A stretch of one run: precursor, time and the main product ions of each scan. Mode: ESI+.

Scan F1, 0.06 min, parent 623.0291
{623.030, 100.0}, {540.003, 47.6}, {477.989, 17.0}

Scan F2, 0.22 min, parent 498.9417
{497.275, 100.0}

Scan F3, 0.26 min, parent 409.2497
{409.249, 100.0}, {349.241, 4.1}, {96.940, 0.8}, {226.080, 0.7}, {350.248, 0.6},
{351.247, 0.6}

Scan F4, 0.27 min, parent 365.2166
{365.217, 100.0}, {203.084, 18.1}, {183.139, 7.5}, {305.203, 6.6}, {114.913, 5.3},
{191.108, 5.2}, {205.095, 5.2}

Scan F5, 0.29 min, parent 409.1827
{409.183, 100.0}, {349.182, 11.3}, {164.932, 5.2}, {226.046, 4.5}, {180.904, 3.7},
{118.090, 3.2}, {205.068, 2.7}, {198.875, 2.4}, {177.063, 2.4}

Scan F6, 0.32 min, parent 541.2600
{541.261, 100.0}, {365.103, 32.5}, {481.259, 13.4}, {180.905, 10.7}, {203.051, 8.5},
{164.930, 5.9}, {367.109, 5.8}, {482.262, 4.3}

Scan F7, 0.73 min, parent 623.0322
{623.026, 100.0}, {540.011, 85.9}, {477.990, 38.3}, {455.983, 24.4}, {289.946, 22.4},
{558.011, 19.0}

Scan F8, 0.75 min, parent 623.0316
{540.007, 100.0}, {623.029, 75.9}, {558.019, 20.6}, {455.988, 16.8}, {477.983, 14.6},
{541.018, 13.1}

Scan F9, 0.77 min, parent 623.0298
{623.034, 100.0}, {540.001, 97.2}, {477.983, 55.7}, {475.998, 23.5}

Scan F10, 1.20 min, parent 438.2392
{438.236, 100.0}, {242.030, 31.4}, {110.075, 28.2}, {419.726, 25.3}, {113.072, 21.5},
{142.939, 21.2}, {339.804, 20.9}, {337.210, 20.4}, {217.040, 18.6}, {338.224, 16.6}

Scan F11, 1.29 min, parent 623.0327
{540.015, 100.0}, {477.990, 90.8}, {558.016, 57.2}, {475.995, 30.1}, {455.999, 23.6},
{287.955, 23.4}, {435.966, 23.0}, {351.959, 19.1}, {459.789, 18.7}, {248.920, 18.4}

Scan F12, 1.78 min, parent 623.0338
{623.033, 100.0}, {540.004, 81.2}, {558.011, 46.5}, {477.995, 31.0}, {351.967, 24.3},
{415.973, 23.4}, {352.948, 18.8}, {413.988, 17.9}, {411.984, 17.8}, {268.928, 15.9}

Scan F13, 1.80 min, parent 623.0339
{623.027, 100.0}, {540.006, 62.3}, {477.984, 26.8}, {413.971, 15.0}, {332.937, 12.6},
{123.993, 12.5}, {418.843, 12.3}, {300.831, 12.2}, {475.976, 12.2}, {374.036, 11.9}

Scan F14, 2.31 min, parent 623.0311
{623.034, 100.0}, {477.986, 69.8}, {558.024, 38.3}, {393.972, 32.4}, {540.001, 31.6},
{430.014, 19.7}, {523.195, 18.4}, {248.976, 18.3}, {475.996, 18.0}, {268.989, 14.7}

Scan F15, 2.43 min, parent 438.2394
{438.235, 100.0}, {164.920, 47.3}, {205.065, 35.6}, {222.013, 29.0}, {313.205, 25.2},
{345.926, 22.7}, {229.076, 21.8}, {243.026, 20.5}, {282.848, 20.5}, {337.202, 18.0}

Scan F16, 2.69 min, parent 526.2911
{526.289, 100.0}, {217.089, 13.3}, {218.095, 10.7}, {227.082, 9.3}, {365.135, 8.7},
{394.147, 8.2}, {429.752, 8.1}, {186.062, 7.6}, {274.900, 7.4}, {280.030, 7.0}

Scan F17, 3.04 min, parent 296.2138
{158.117, 100.0}, {238.183, 41.6}, {98.098, 31.7}, {200.084, 27.6}, {282.198, 25.2},
{160.068, 23.7}, {116.107, 22.8}, {129.111, 22.4}, {293.084, 22.4}, {222.941, 20.9}

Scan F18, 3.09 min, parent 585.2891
{585.284, 100.0}, {136.066, 12.2}, {198.078, 9.9}, {451.101, 9.2}, {507.320, 8.9},
{396.161, 8.8}, {326.121, 8.5}, {368.192, 8.5}, {186.087, 8.2}, {384.191, 8.1}

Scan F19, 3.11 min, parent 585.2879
{585.289, 100.0}, {497.222, 13.7}, {291.145, 13.2}, {256.981, 9.5}, {426.687, 9.4},
{299.172, 9.1}, {222.104, 8.8}, {335.073, 8.7}, {84.093, 8.6}, {198.087, 8.6}

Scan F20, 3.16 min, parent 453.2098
{453.207, 100.0}, {111.993, 15.1}, {120.083, 14.8}, {338.159, 10.0}, {187.087, 9.8},
{274.972, 9.7}, {316.113, 9.4}, {285.004, 8.9}, {310.930, 8.9}, {313.155, 8.8}

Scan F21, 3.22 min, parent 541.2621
{541.262, 100.0}, {201.124, 2.3}, {361.186, 2.0}, {120.080, 1.8}, {497.224, 1.8},
{415.218, 1.7}, {103.056, 1.6}, {184.957, 1.4}, {405.879, 1.3}, {426.915, 1.3}

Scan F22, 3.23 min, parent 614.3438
{614.343, 100.0}, {115.086, 9.7}, {133.091, 8.1}, {201.128, 8.1}, {120.084, 8.0},
{215.144, 7.7}, {187.107, 7.6}, {447.830, 6.5}, {129.073, 6.4}, {209.102, 6.4}

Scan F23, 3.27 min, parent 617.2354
{614.348, 100.0}, {185.165, 45.7}, {615.329, 25.7}, {213.158, 24.8}, {613.333, 22.1},
{101.073, 20.6}, {407.691, 17.0}, {485.715, 14.8}, {502.267, 14.5}, {568.777, 14.3}

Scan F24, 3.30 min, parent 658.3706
{658.369, 100.0}, {201.124, 20.3}, {541.253, 12.6}, {218.108, 9.9}, {552.774, 9.8},
{397.167, 9.6}, {266.117, 8.9}, {525.290, 8.6}, {470.722, 8.2}, {529.458, 8.2}

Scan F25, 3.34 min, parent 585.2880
{585.288, 100.0}, {541.253, 20.7}, {233.067, 6.5}, {497.224, 5.4}, {453.199, 4.2},
{525.277, 4.2}, {364.146, 4.0}, {277.098, 3.9}, {542.259, 3.7}, {125.106, 3.5}

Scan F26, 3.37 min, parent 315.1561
{315.157, 100.0}, {207.052, 35.0}, {293.142, 29.7}, {205.091, 22.4}, {233.067, 18.7},
{251.084, 18.6}, {133.085, 15.2}, {189.044, 14.7}, {240.105, 13.4}, {304.140, 13.4}

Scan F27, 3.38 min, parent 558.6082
{188.071, 100.0}, {205.097, 41.5}, {558.612, 41.2}, {405.873, 25.7}, {183.146, 21.3},
{544.275, 20.3}, {159.095, 19.4}, {371.875, 19.0}, {355.167, 18.3}, {238.079, 18.0}

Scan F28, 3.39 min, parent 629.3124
{629.312, 100.0}, {585.294, 7.1}, {157.098, 3.3}, {229.153, 3.3}, {235.146, 3.0},
{512.247, 2.7}, {287.181, 2.6}, {234.095, 2.4}, {303.115, 2.4}, {127.089, 2.4}

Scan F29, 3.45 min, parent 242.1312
{168.059, 100.0}, {116.064, 91.3}, {115.055, 87.5}, {117.060, 19.6}, {133.091, 17.3},
{170.060, 16.4}, {151.036, 12.9}, {169.059, 11.2}, {125.017, 10.6}, {152.036, 10.2}

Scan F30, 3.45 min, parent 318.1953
{159.093, 100.0}, {133.087, 94.0}, {315.664, 90.0}, {188.067, 81.7}, {276.177, 41.3},
{169.077, 39.0}, {111.045, 37.0}, {264.988, 36.0}, {227.063, 31.7}, {132.080, 30.0}

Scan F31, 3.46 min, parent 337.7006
{174.076, 100.0}, {133.090, 94.5}, {315.156, 78.9}, {170.061, 76.1}, {227.102, 66.0},
{233.066, 54.7}, {321.131, 51.5}, {144.085, 50.4}, {196.083, 50.0}, {177.114, 49.2}

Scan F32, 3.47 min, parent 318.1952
{133.086, 100.0}, {188.076, 99.3}, {315.657, 66.2}, {145.019, 56.2}, {130.064, 54.2},
{205.092, 51.7}, {239.153, 49.3}, {293.141, 45.9}, {159.091, 41.7}, {249.118, 41.0}

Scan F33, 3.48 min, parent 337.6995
{315.155, 100.0}, {189.044, 50.5}, {218.098, 47.7}, {277.094, 45.9}, {225.065, 41.6},
{133.089, 41.2}, {321.124, 37.8}, {207.052, 30.3}, {331.184, 28.1}, {161.071, 25.3}

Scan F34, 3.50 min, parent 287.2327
{184.170, 100.0}, {127.111, 47.9}, {185.178, 12.7}, {109.104, 11.9}, {83.088, 7.7},
{212.933, 6.7}, {156.081, 6.5}, {190.969, 5.8}, {246.984, 5.1}, {201.011, 4.9}

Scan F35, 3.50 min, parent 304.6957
{220.069, 100.0}, {238.077, 88.7}, {169.048, 62.4}, {139.036, 17.6}, {127.036, 16.5},
{151.036, 14.4}, {121.046, 13.7}, {200.069, 6.1}, {141.053, 5.8}, {221.071, 4.7}

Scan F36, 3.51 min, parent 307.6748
{220.068, 100.0}, {238.079, 89.5}, {169.046, 63.6}, {239.080, 20.4}, {127.039, 19.3},
{221.071, 18.6}, {121.048, 14.5}, {141.052, 12.8}, {151.034, 10.2}, {139.036, 9.6}

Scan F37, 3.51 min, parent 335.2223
{89.062, 100.0}, {133.087, 60.7}, {277.097, 58.5}, {233.070, 54.7}, {183.081, 46.4},
{303.109, 44.5}, {120.083, 40.4}, {240.110, 40.4}, {153.126, 39.2}, {262.051, 38.1}

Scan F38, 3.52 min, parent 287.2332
{184.170, 100.0}, {185.173, 39.4}, {127.113, 37.8}, {184.199, 22.0}, {109.105, 19.8},
{186.178, 10.9}, {169.056, 10.0}, {167.083, 9.1}, {190.965, 7.8}, {136.932, 7.4}

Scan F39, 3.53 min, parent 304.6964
{238.078, 100.0}, {169.047, 92.2}, {220.071, 91.9}, {151.036, 24.3}, {141.050, 23.3},
{139.046, 10.8}, {170.050, 10.6}, {187.052, 9.8}, {193.062, 9.5}, {185.077, 8.9}

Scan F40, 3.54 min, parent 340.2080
{337.669, 100.0}, {133.085, 50.1}, {338.173, 31.8}, {131.067, 30.3}, {102.073, 20.7},
{310.665, 20.7}, {225.067, 18.9}, {219.133, 18.7}, {229.903, 18.4}, {144.079, 17.7}

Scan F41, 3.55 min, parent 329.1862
{133.091, 100.0}, {129.100, 94.7}, {89.061, 70.2}, {255.975, 60.9}, {259.149, 59.6},
{151.028, 58.2}, {290.090, 56.0}, {124.085, 54.7}, {115.088, 50.2}, {178.111, 49.3}

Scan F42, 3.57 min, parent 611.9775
{166.087, 100.0}, {120.080, 85.0}, {133.088, 76.4}, {554.271, 65.0}, {609.385, 53.6},
{592.370, 48.1}, {609.316, 46.7}, {136.074, 44.5}, {229.158, 42.4}, {258.112, 39.5}

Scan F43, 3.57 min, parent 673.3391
{673.336, 100.0}, {317.200, 10.2}, {523.758, 9.1}, {671.346, 8.9}, {558.649, 8.6},
{253.185, 8.0}, {193.134, 7.6}, {490.913, 7.5}, {575.211, 7.4}, {136.074, 7.1}

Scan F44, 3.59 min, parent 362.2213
{89.065, 100.0}, {359.686, 87.2}, {177.113, 62.6}, {337.182, 59.0}, {347.160, 55.4},
{192.078, 46.6}, {287.143, 44.2}, {130.100, 41.8}, {221.090, 39.8}, {163.073, 38.2}

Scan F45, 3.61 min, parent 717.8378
{717.830, 100.0}, {258.113, 97.3}, {329.145, 95.6}, {553.764, 59.1}, {310.138, 50.6},
{589.275, 48.2}, {619.271, 36.2}, {471.261, 35.3}, {187.077, 34.7}, {394.204, 31.2}

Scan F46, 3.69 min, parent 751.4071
{749.515, 100.0}, {591.419, 19.8}, {187.110, 15.8}, {592.427, 8.1}, {658.864, 7.0},
{658.361, 6.0}, {657.943, 4.7}, {551.788, 4.5}, {718.060, 4.5}, {742.388, 4.4}

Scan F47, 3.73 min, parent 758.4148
{187.107, 100.0}, {288.156, 30.5}, {758.406, 28.9}, {665.361, 23.7}, {665.866, 13.1},
{749.405, 9.9}, {614.847, 9.6}, {527.315, 8.5}, {188.116, 8.4}, {615.344, 8.0}

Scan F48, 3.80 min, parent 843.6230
{843.626, 100.0}, {229.157, 18.8}, {207.072, 10.8}, {635.200, 10.0}, {838.663, 9.3},
{101.071, 9.1}, {644.248, 8.4}, {643.258, 8.2}, {841.411, 8.0}, {648.398, 7.7}

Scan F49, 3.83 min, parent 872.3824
{872.382, 100.0}, {870.384, 3.6}, {867.867, 2.5}, {870.862, 2.4}, {844.127, 1.9},
{861.884, 1.7}, {843.619, 1.7}, {855.520, 1.7}, {861.131, 1.7}, {844.355, 1.5}

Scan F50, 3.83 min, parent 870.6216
{843.618, 100.0}, {844.133, 92.2}, {870.614, 83.3}, {843.882, 77.9}, {861.389, 67.0},
{861.632, 61.7}, {749.522, 49.8}, {843.129, 39.8}, {862.623, 35.9}, {861.917, 34.2}

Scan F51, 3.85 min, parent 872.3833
{872.381, 100.0}, {844.375, 4.0}, {843.619, 2.6}, {843.896, 2.4}, {861.374, 2.1},
{843.389, 1.8}, {861.896, 1.8}, {826.013, 1.5}, {867.128, 1.4}, {870.859, 1.4}

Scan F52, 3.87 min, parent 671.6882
{263.139, 100.0}, {120.083, 35.5}, {669.301, 27.7}, {130.068, 26.1}, {669.100, 23.9},
{669.506, 23.9}, {159.091, 20.4}, {666.093, 18.5}, {669.699, 16.2}, {170.062, 15.8}

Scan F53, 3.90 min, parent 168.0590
{115.057, 100.0}, {116.063, 37.1}, {117.064, 16.1}, {91.054, 12.8}, {118.070, 9.5},
{90.049, 7.7}, {149.025, 7.0}, {118.055, 6.6}, {89.039, 6.4}, {153.033, 4.6}

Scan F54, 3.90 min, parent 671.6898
{263.138, 100.0}, {120.080, 18.0}, {264.140, 15.1}, {323.169, 15.1}, {669.700, 12.0},
{585.305, 10.6}, {212.142, 8.7}, {166.088, 8.2}, {265.140, 7.9}, {574.292, 7.5}

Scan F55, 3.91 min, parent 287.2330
{184.170, 100.0}, {127.114, 30.4}, {185.173, 13.8}, {109.103, 6.6}

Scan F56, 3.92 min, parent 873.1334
{279.135, 100.0}, {280.138, 22.8}, {873.124, 21.2}, {309.219, 14.9}, {835.439, 13.7},
{805.644, 13.6}, {870.924, 13.4}, {621.886, 13.1}, {871.364, 12.9}, {870.383, 12.8}

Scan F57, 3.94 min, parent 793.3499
{229.155, 100.0}, {309.213, 37.5}, {230.157, 31.7}, {789.420, 12.5}, {660.985, 11.1},
{330.161, 9.9}, {559.234, 9.8}, {684.670, 9.2}, {624.782, 9.2}, {790.082, 9.1}

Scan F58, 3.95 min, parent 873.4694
{279.134, 100.0}, {184.175, 19.1}, {871.874, 15.5}, {280.144, 13.8}, {336.164, 13.8},
{544.289, 12.0}, {643.257, 12.0}, {244.120, 11.8}, {309.221, 10.9}, {458.247, 10.6}

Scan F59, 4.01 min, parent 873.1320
{279.132, 100.0}, {280.134, 27.1}, {870.755, 18.8}, {336.158, 18.6}, {870.123, 16.1},
{659.685, 15.3}, {643.256, 14.2}, {873.124, 13.2}, {835.455, 12.1}, {662.363, 11.7}

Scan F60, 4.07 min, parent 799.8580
{229.157, 100.0}, {796.871, 16.2}, {583.230, 12.9}, {358.175, 11.7}, {465.275, 11.4},
{232.176, 10.8}, {752.901, 10.0}, {574.231, 9.8}, {618.475, 9.7}, {779.317, 9.4}

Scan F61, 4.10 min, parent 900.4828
{234.111, 100.0}, {658.356, 54.2}, {900.473, 53.9}, {701.349, 50.8}, {430.237, 41.2},
{692.355, 34.9}, {692.863, 32.9}, {829.443, 29.6}, {658.862, 27.0}, {659.356, 21.6}

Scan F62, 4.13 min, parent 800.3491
{229.155, 100.0}, {230.161, 24.7}, {699.252, 17.2}, {798.308, 16.1}, {574.238, 11.5},
{700.249, 10.0}, {753.877, 9.5}, {700.659, 6.2}, {381.703, 6.1}, {342.092, 5.8}

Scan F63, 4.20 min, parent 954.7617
{729.392, 100.0}, {458.240, 47.0}, {730.391, 33.5}, {877.469, 28.9}, {472.219, 26.4},
{318.149, 24.9}, {614.344, 24.1}, {876.455, 23.8}, {890.979, 23.3}, {731.390, 22.2}

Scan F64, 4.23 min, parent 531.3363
{187.143, 100.0}, {171.114, 21.0}, {173.096, 19.9}, {215.144, 18.8}, {102.074, 17.3},
{129.105, 14.6}, {227.179, 13.1}, {507.836, 12.8}, {284.196, 12.3}, {469.704, 12.1}

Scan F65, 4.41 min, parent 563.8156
{312.158, 100.0}, {373.239, 74.1}, {155.121, 69.5}, {201.123, 64.6}, {283.177, 60.5},
{410.452, 56.4}, {515.820, 49.0}, {263.142, 48.6}, {414.911, 43.6}, {302.189, 42.0}

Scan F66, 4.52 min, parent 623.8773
{622.030, 100.0}, {187.145, 12.0}, {215.143, 9.3}, {89.064, 7.2}, {143.118, 5.4},
{570.352, 4.9}, {132.102, 4.4}

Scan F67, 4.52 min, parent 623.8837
{622.030, 100.0}, {187.147, 22.0}, {177.113, 7.0}, {215.137, 5.0}, {286.154, 4.7},
{540.014, 4.2}

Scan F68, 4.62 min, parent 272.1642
{167.085, 100.0}, {165.070, 88.0}, {152.063, 51.0}, {166.079, 31.9}, {168.091, 27.6},
{153.065, 11.5}, {167.112, 10.4}, {192.100, 9.5}, {182.884, 8.1}, {180.053, 8.1}

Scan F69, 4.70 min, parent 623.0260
{177.113, 100.0}, {623.025, 51.7}, {133.087, 46.0}, {89.063, 30.4}, {337.234, 18.2},
{584.344, 17.8}, {542.301, 17.4}, {327.202, 14.9}, {187.165, 14.2}, {120.069, 13.9}

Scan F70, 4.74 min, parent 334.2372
{212.201, 100.0}, {279.243, 85.6}, {234.182, 52.3}, {126.056, 24.5}, {149.063, 16.6},
{155.144, 9.0}, {146.996, 7.7}, {263.205, 7.5}, {236.784, 7.3}, {299.147, 7.2}

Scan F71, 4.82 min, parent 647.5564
{133.089, 100.0}, {177.112, 96.0}, {89.063, 34.3}, {221.139, 33.7}, {146.095, 25.6},
{102.071, 23.1}, {124.080, 19.3}, {219.120, 18.9}, {283.181, 18.6}, {87.047, 16.0}

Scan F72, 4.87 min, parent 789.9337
{229.156, 100.0}, {230.157, 21.9}, {458.238, 19.3}, {486.241, 18.0}, {682.354, 17.1},
{373.155, 16.9}, {606.554, 15.3}, {605.549, 14.4}, {537.266, 10.3}, {668.376, 9.6}

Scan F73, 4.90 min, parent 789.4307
{229.156, 100.0}, {486.240, 47.1}, {373.150, 32.6}, {668.354, 25.1}, {682.350, 23.2},
{133.090, 18.4}, {605.557, 17.5}, {458.240, 16.8}, {459.238, 13.9}, {86.096, 13.0}

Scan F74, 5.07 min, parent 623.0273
{623.031, 100.0}, {541.008, 57.3}, {539.993, 31.0}, {475.988, 27.3}, {477.992, 25.1},
{558.010, 22.5}, {283.181, 22.1}, {395.975, 21.3}, {457.994, 21.3}, {526.262, 18.8}

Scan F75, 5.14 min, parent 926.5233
{922.009, 100.0}, {923.008, 70.1}, {924.019, 29.0}, {767.393, 10.6}, {321.166, 9.7},
{924.452, 9.6}, {585.340, 9.5}, {731.765, 9.4}, {762.476, 9.1}, {853.805, 8.9}

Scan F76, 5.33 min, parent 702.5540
{365.278, 100.0}, {240.232, 46.4}, {262.221, 26.2}, {533.919, 17.9}, {381.237, 17.5},
{533.406, 15.4}, {184.074, 14.0}, {362.272, 11.2}, {307.271, 11.0}, {534.407, 9.6}

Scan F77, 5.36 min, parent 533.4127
{240.233, 100.0}, {362.264, 29.9}, {365.274, 29.0}, {241.236, 24.5}, {533.410, 22.1},
{399.254, 19.6}, {484.305, 17.9}, {381.242, 16.2}, {362.770, 10.2}, {262.214, 10.0}

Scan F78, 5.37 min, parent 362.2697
{240.232, 100.0}, {307.271, 72.2}, {262.213, 45.4}, {126.054, 11.7}, {241.237, 10.1},
{355.264, 9.3}, {199.220, 5.1}, {310.147, 5.1}, {263.214, 4.9}, {161.002, 4.7}

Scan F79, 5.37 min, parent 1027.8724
{343.295, 100.0}, {685.584, 46.4}, {240.231, 30.6}, {344.299, 16.4}, {686.583, 15.0},
{241.237, 5.2}, {365.284, 4.7}, {345.302, 4.6}

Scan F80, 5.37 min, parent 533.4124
{240.234, 100.0}, {484.303, 27.7}, {241.237, 20.2}, {533.410, 19.9}, {362.268, 15.4},
{399.250, 12.9}, {365.282, 8.9}, {381.242, 7.2}, {485.309, 7.0}, {362.767, 6.6}

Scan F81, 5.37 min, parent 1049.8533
{365.276, 100.0}, {707.567, 98.5}, {708.567, 42.0}, {366.281, 22.9}, {704.557, 13.9},
{709.568, 12.5}, {705.068, 10.3}, {533.412, 7.7}, {533.914, 7.0}, {875.705, 5.0}

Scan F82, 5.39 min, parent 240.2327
{240.231, 100.0}, {95.090, 20.2}, {109.104, 11.9}, {85.108, 6.3}, {183.171, 6.3},
{96.094, 5.4}, {115.056, 4.4}, {123.119, 4.3}, {139.072, 3.8}, {110.108, 3.7}

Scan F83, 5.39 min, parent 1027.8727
{343.295, 100.0}, {685.583, 50.2}, {240.232, 27.9}, {344.299, 23.2}, {686.587, 18.8},
{687.589, 5.2}, {241.236, 4.4}

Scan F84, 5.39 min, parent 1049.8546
{707.564, 100.0}, {365.278, 67.1}, {708.568, 41.5}, {366.282, 21.8}, {704.553, 13.4},
{533.412, 11.4}, {709.572, 9.2}, {705.565, 8.0}, {705.057, 8.0}, {533.917, 7.4}

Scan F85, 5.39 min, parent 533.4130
{240.232, 100.0}, {362.269, 28.1}, {484.305, 21.2}, {533.409, 17.0}, {362.770, 14.4},
{399.254, 14.3}, {241.235, 9.1}, {381.248, 6.8}, {363.264, 6.4}, {485.305, 4.2}

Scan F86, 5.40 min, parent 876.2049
{705.050, 100.0}, {704.553, 56.0}, {533.404, 37.4}, {533.910, 37.1}, {705.560, 31.2},
{876.197, 25.7}, {706.058, 24.2}, {365.279, 18.4}, {343.295, 14.9}, {707.572, 13.7}

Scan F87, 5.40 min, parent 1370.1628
{685.584, 100.0}, {1027.866, 30.4}, {686.588, 29.8}, {707.566, 20.3}, {1028.876, 12.6},
{343.292, 9.6}, {365.281, 7.2}, {687.590, 6.1}, {1029.905, 5.7}, {685.691, 5.2}

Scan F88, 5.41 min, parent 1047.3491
{707.565, 100.0}, {365.277, 40.6}, {708.570, 27.9}, {366.274, 9.5}, {709.579, 8.3},
{876.225, 8.0}, {381.258, 4.4}

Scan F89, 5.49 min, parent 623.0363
{623.037, 100.0}, {540.005, 69.2}, {393.966, 38.0}, {478.010, 36.7}, {379.028, 31.8},
{352.937, 26.9}, {565.240, 26.4}, {169.111, 25.8}, {455.401, 25.6}, {136.081, 23.8}

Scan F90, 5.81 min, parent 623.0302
{623.036, 100.0}, {540.001, 80.4}, {331.945, 46.3}, {139.023, 39.2}, {541.014, 32.6},
{526.774, 32.3}, {263.155, 30.9}, {323.117, 29.1}, {169.018, 27.9}, {361.195, 26.7}

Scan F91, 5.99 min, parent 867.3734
{453.169, 100.0}, {454.170, 35.0}, {393.317, 22.5}, {437.187, 20.2}, {605.545, 9.2},
{136.077, 8.7}, {323.165, 8.2}, {456.181, 7.4}, {605.360, 5.6}, {541.095, 5.5}

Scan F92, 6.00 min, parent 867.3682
{453.168, 100.0}, {393.310, 85.1}, {394.311, 35.4}, {454.169, 22.8}, {268.261, 15.0},
{456.170, 11.5}, {605.540, 11.0}, {335.302, 10.3}, {448.691, 10.2}, {475.234, 10.0}

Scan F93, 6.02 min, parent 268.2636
{268.262, 100.0}, {95.086, 13.2}, {81.069, 11.0}, {212.210, 9.6}, {149.134, 8.8},
{211.201, 8.8}, {123.119, 8.6}, {185.117, 4.6}

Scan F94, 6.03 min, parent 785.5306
{268.264, 100.0}, {371.325, 30.4}, {269.267, 17.7}, {372.328, 8.0}, {184.074, 6.4}

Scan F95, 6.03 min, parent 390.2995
{268.263, 100.0}, {335.304, 92.6}, {290.247, 43.1}, {269.264, 16.6}, {126.053, 6.8},
{211.214, 4.7}

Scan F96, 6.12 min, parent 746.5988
{184.075, 100.0}, {605.552, 26.7}, {136.079, 11.0}, {604.542, 9.3}, {607.551, 7.5},
{164.020, 7.0}, {738.586, 6.7}, {652.231, 6.6}, {603.548, 6.5}, {690.205, 6.3}

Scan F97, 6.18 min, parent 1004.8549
{283.126, 100.0}, {414.168, 88.2}, {866.789, 34.2}, {284.129, 33.9}, {513.245, 31.9},
{415.172, 24.4}, {866.456, 22.0}, {295.112, 17.0}, {343.202, 14.0}, {965.501, 13.6}

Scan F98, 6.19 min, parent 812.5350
{184.073, 100.0}, {207.999, 19.8}, {629.550, 12.8}, {366.145, 12.4}, {812.546, 10.2},
{341.297, 8.5}, {229.935, 7.3}, {723.501, 7.1}, {242.157, 7.0}, {269.250, 6.6}

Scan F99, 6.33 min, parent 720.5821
{184.074, 100.0}, {577.518, 13.1}, {258.932, 8.9}, {627.888, 8.6}, {311.134, 8.2},
{488.928, 8.1}, {379.293, 7.6}, {227.072, 7.3}, {357.238, 7.0}, {185.079, 6.9}

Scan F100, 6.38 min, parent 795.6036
{184.075, 100.0}, {606.555, 27.7}, {607.552, 21.0}, {362.123, 9.8}, {605.547, 9.0},
{99.125, 8.5}, {735.521, 8.2}, {104.134, 8.2}, {177.108, 8.2}, {793.043, 7.9}

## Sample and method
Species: Homo sapiens
MS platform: maXis
Study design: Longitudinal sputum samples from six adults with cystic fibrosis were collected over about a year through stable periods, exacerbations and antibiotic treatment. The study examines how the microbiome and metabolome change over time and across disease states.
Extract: ethyl acetate and methanol
Material: sputum
Clinical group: cystic fibrosis
Method: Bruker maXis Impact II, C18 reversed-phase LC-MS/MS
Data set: Longitudinal CF Sputum Samples
Repository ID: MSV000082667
